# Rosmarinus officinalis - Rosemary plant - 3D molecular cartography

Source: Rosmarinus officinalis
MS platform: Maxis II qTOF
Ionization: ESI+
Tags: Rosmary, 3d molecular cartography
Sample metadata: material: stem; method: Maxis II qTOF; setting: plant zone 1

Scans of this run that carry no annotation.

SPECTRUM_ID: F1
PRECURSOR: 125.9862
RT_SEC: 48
ProductMz | abundance
--- | ---
84.960 | 1000
88.358 | 33
102.968 | 153
//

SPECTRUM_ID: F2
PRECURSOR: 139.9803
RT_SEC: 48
ProductMz | abundance
--- | ---
98.953 | 952
104.946 | 1000
115.946 | 651
//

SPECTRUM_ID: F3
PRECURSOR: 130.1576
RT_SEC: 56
ProductMz | abundance
--- | ---
88.952 | 63
107.031 | 100
130.159 | 1000
//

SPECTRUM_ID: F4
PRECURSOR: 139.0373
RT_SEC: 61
ProductMz | abundance
--- | ---
81.069 | 145
98.975 | 159
107.007 | 199
120.981 | 139
139.041 | 1000
//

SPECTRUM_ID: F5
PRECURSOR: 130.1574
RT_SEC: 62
ProductMz | abundance
--- | ---
111.976 | 149
112.956 | 46
115.124 | 114
120.023 | 141
130.159 | 1000
//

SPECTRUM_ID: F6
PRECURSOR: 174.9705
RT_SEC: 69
ProductMz | abundance
--- | ---
133.928 | 351
138.952 | 108
151.935 | 423
156.963 | 259
170.106 | 157
174.973 | 1000
//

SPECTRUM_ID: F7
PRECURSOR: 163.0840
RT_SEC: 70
ProductMz | abundance
--- | ---
90.003 | 1000
103.060 | 627
135.040 | 164
158.011 | 657
//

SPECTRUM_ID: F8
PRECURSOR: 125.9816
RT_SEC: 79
ProductMz | abundance
--- | ---
84.959 | 1000
85.201 | 51
98.203 | 69
98.514 | 36
114.512 | 273
//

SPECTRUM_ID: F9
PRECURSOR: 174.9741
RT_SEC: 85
ProductMz | abundance
--- | ---
130.998 | 136
133.927 | 150
134.943 | 140
151.943 | 250
151.965 | 52
156.962 | 221
159.142 | 104
174.973 | 1000
//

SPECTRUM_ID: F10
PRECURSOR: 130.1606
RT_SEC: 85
ProductMz | abundance
--- | ---
88.954 | 76
118.989 | 38
130.160 | 1000
//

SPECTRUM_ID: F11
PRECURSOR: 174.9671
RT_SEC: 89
ProductMz | abundance
--- | ---
74.932 | 600
97.988 | 1000
115.953 | 778
128.956 | 378
133.931 | 934
138.952 | 956
//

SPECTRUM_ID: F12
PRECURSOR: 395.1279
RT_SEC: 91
ProductMz | abundance
--- | ---
71.892 | 202
218.054 | 246
282.887 | 443
395.127 | 1000
//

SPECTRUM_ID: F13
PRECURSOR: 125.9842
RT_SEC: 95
ProductMz | abundance
--- | ---
71.944 | 126
84.871 | 128
84.958 | 1000
85.091 | 54
94.023 | 175
115.032 | 147
//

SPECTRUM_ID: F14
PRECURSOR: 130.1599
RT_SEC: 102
ProductMz | abundance
--- | ---
70.028 | 21
88.954 | 96
130.159 | 1000
//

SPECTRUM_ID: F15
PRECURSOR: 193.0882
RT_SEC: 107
ProductMz | abundance
--- | ---
103.056 | 331
105.072 | 365
109.063 | 53
133.065 | 365
143.997 | 170
161.059 | 1000
193.089 | 285
//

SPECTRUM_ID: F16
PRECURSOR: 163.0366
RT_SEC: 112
ProductMz | abundance
--- | ---
89.074 | 47
98.012 | 107
117.058 | 131
135.050 | 197
145.025 | 120
163.039 | 1000
//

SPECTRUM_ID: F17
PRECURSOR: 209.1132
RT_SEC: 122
ProductMz | abundance
--- | ---
102.887 | 325
139.076 | 187
157.058 | 316
162.975 | 158
163.051 | 249
173.093 | 177
209.116 | 1000
//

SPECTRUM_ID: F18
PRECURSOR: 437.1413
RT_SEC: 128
ProductMz | abundance
--- | ---
305.097 | 1000
//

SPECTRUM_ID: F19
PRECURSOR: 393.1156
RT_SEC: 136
ProductMz | abundance
--- | ---
259.152 | 250
299.115 | 164
307.159 | 254
311.154 | 151
393.116 | 1000
//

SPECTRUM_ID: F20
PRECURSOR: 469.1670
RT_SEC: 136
ProductMz | abundance
--- | ---
185.036 | 107
221.085 | 94
232.066 | 27
259.075 | 88
317.080 | 197
427.127 | 90
438.134 | 90
469.163 | 1000
//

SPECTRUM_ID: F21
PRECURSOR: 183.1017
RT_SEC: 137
ProductMz | abundance
--- | ---
72.082 | 161
97.964 | 146
98.998 | 94
109.100 | 181
115.859 | 178
130.875 | 152
141.936 | 222
141.956 | 465
159.969 | 1000
183.102 | 444
//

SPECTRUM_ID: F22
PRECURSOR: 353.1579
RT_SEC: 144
ProductMz | abundance
--- | ---
331.106 | 198
335.140 | 144
353.156 | 1000
//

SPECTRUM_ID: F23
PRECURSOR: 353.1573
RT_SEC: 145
ProductMz | abundance
--- | ---
143.004 | 257
312.879 | 1000
//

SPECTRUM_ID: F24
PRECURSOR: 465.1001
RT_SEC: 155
ProductMz | abundance
--- | ---
257.038 | 132
285.031 | 77
303.052 | 1000
303.090 | 29
303.208 | 83
303.232 | 49
//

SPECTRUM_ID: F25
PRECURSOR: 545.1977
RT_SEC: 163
ProductMz | abundance
--- | ---
145.027 | 982
179.079 | 1000
347.062 | 386
390.047 | 719
//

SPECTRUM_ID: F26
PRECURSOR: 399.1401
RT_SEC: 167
ProductMz | abundance
--- | ---
202.066 | 1000
//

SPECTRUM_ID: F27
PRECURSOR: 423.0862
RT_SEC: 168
ProductMz | abundance
--- | ---
271.043 | 63
271.066 | 38
305.069 | 82
351.874 | 89
359.093 | 108
379.100 | 166
418.950 | 59
423.089 | 1000
//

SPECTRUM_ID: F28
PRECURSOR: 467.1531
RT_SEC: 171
ProductMz | abundance
--- | ---
151.037 | 117
313.118 | 103
351.069 | 31
365.119 | 117
418.982 | 194
444.168 | 46
467.150 | 1000
//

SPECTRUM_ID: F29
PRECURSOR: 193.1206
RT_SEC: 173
ProductMz | abundance
--- | ---
103.053 | 256
105.066 | 111
121.099 | 84
128.106 | 84
133.065 | 200
161.057 | 544
193.122 | 1000
//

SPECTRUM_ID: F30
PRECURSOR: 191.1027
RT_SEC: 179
ProductMz | abundance
--- | ---
85.878 | 100
120.948 | 98
131.926 | 73
137.097 | 104
167.971 | 136
191.104 | 1000
//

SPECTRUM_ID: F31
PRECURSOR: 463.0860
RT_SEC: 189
ProductMz | abundance
--- | ---
125.109 | 100
286.045 | 135
287.057 | 1000
301.072 | 79
311.291 | 81
327.027 | 158
463.083 | 466
//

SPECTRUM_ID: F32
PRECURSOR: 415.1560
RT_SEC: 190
ProductMz | abundance
--- | ---
143.028 | 192
159.110 | 306
211.022 | 174
231.144 | 68
279.035 | 298
371.172 | 472
415.160 | 1000
//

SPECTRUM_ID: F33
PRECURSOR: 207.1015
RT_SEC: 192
ProductMz | abundance
--- | ---
91.055 | 162
119.051 | 294
147.046 | 291
161.062 | 110
165.103 | 52
165.121 | 214
175.037 | 113
176.084 | 1000
189.158 | 113
192.073 | 311
//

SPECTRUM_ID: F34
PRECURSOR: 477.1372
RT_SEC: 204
ProductMz | abundance
--- | ---
170.070 | 13
196.055 | 23
254.059 | 154
256.955 | 14
282.054 | 252
299.053 | 20
300.061 | 160
315.082 | 1000
315.130 | 35
316.083 | 11
316.118 | 25
316.175 | 10
477.141 | 428
//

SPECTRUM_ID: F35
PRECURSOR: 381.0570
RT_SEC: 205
ProductMz | abundance
--- | ---
270.340 | 72
288.059 | 63
364.739 | 18
381.053 | 1000
//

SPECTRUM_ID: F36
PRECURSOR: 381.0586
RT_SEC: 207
ProductMz | abundance
--- | ---
147.043 | 31
347.298 | 197
363.282 | 76
381.057 | 1000
//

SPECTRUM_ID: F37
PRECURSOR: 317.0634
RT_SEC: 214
ProductMz | abundance
--- | ---
168.008 | 95
170.093 | 97
257.261 | 102
301.990 | 88
302.044 | 1000
304.098 | 53
304.313 | 53
305.111 | 37
//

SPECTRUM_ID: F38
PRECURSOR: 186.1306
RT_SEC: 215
ProductMz | abundance
--- | ---
75.025 | 86
98.976 | 52
99.065 | 43
107.050 | 86
117.068 | 19
122.869 | 66
123.114 | 121
127.098 | 186
127.145 | 23
145.104 | 167
163.115 | 1000
181.124 | 233
//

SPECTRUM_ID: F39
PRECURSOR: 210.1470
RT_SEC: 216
ProductMz | abundance
--- | ---
95.049 | 1000
168.077 | 532
172.004 | 595
182.057 | 810
192.004 | 684
199.955 | 127
//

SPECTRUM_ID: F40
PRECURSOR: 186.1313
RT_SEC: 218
ProductMz | abundance
--- | ---
99.060 | 132
107.054 | 47
115.959 | 120
127.091 | 177
129.010 | 80
137.057 | 145
145.097 | 110
159.905 | 62
163.117 | 1000
181.133 | 327
182.223 | 73
186.132 | 607
//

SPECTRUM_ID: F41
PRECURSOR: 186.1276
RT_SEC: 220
ProductMz | abundance
--- | ---
125.067 | 92
127.098 | 327
145.102 | 133
157.018 | 43
163.116 | 1000
181.128 | 220
//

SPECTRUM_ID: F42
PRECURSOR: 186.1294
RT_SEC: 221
ProductMz | abundance
--- | ---
107.054 | 87
115.058 | 69
121.073 | 104
127.091 | 65
128.118 | 46
145.130 | 69
163.005 | 75
163.116 | 1000
164.947 | 41
181.119 | 68
//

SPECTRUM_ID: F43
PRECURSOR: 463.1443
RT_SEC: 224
ProductMz | abundance
--- | ---
176.043 | 132
286.045 | 173
301.071 | 1000
454.814 | 93
460.782 | 23
//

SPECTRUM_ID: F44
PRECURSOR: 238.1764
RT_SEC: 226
ProductMz | abundance
--- | ---
107.052 | 120
117.028 | 56
135.041 | 79
148.883 | 60
163.038 | 885
191.006 | 82
191.026 | 101
192.048 | 41
203.141 | 27
209.012 | 453
220.973 | 55
227.021 | 1000
227.093 | 29
232.021 | 94
//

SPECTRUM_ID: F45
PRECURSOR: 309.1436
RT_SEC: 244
ProductMz | abundance
--- | ---
108.807 | 48
309.139 | 1000
//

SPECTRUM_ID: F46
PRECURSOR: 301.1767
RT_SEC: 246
ProductMz | abundance
--- | ---
203.110 | 57
215.960 | 110
216.109 | 128
255.122 | 69
255.176 | 60
259.177 | 82
286.051 | 391
301.175 | 1000
//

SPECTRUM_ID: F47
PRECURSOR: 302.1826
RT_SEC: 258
ProductMz | abundance
--- | ---
101.889 | 218
190.054 | 207
198.093 | 119
204.106 | 91
215.032 | 158
223.124 | 253
231.096 | 196
232.104 | 495
232.142 | 123
259.052 | 1000
274.187 | 687
284.072 | 151
284.179 | 147
//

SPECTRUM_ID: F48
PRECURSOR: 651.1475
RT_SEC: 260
ProductMz | abundance
--- | ---
309.145 | 61
320.257 | 78
322.038 | 66
337.069 | 1000
337.111 | 108
338.073 | 81
378.099 | 104
472.186 | 57
651.145 | 46
//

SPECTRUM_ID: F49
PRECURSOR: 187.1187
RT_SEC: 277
ProductMz | abundance
--- | ---
90.903 | 119
159.057 | 135
163.966 | 149
187.120 | 1000
//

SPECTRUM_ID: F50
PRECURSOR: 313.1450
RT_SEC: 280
ProductMz | abundance
--- | ---
187.072 | 187
195.080 | 201
197.098 | 134
243.100 | 174
255.069 | 161
266.916 | 137
273.116 | 60
284.729 | 164
285.147 | 662
288.111 | 97
313.145 | 1000
//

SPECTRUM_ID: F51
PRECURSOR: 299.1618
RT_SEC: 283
ProductMz | abundance
--- | ---
100.992 | 149
169.097 | 54
179.087 | 166
229.087 | 546
238.102 | 129
239.109 | 190
253.155 | 88
281.164 | 214
281.188 | 180
299.165 | 1000
//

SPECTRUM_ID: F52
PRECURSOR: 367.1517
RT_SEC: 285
ProductMz | abundance
--- | ---
268.910 | 39
307.048 | 110
367.147 | 1000
//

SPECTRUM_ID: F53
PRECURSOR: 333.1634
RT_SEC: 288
ProductMz | abundance
--- | ---
156.097 | 144
171.114 | 152
224.161 | 220
315.158 | 144
333.161 | 1000
//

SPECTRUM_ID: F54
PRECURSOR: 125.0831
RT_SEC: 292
ProductMz | abundance
--- | ---
111.524 | 399
125.087 | 1000
//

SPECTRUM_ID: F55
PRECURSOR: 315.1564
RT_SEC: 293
ProductMz | abundance
--- | ---
272.068 | 279
315.155 | 1000
//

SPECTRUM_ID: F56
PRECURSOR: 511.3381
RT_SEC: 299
ProductMz | abundance
--- | ---
416.848 | 137
511.335 | 1000
//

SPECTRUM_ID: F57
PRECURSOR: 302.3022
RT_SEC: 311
ProductMz | abundance
--- | ---
181.098 | 22
232.105 | 107
302.301 | 1000
//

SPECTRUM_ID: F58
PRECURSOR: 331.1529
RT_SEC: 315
ProductMz | abundance
--- | ---
99.040 | 342
115.074 | 596
135.176 | 249
171.077 | 254
173.059 | 311
199.078 | 326
201.089 | 332
205.095 | 259
229.120 | 270
237.090 | 347
238.104 | 280
239.148 | 316
273.109 | 306
331.148 | 1000
//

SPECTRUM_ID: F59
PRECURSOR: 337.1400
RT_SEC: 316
ProductMz | abundance
--- | ---
151.089 | 178
273.191 | 190
291.138 | 166
319.125 | 1000
319.297 | 74
320.132 | 181
337.145 | 804
//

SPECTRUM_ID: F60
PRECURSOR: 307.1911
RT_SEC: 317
ProductMz | abundance
--- | ---
194.170 | 49
224.182 | 66
233.118 | 148
307.188 | 1000
//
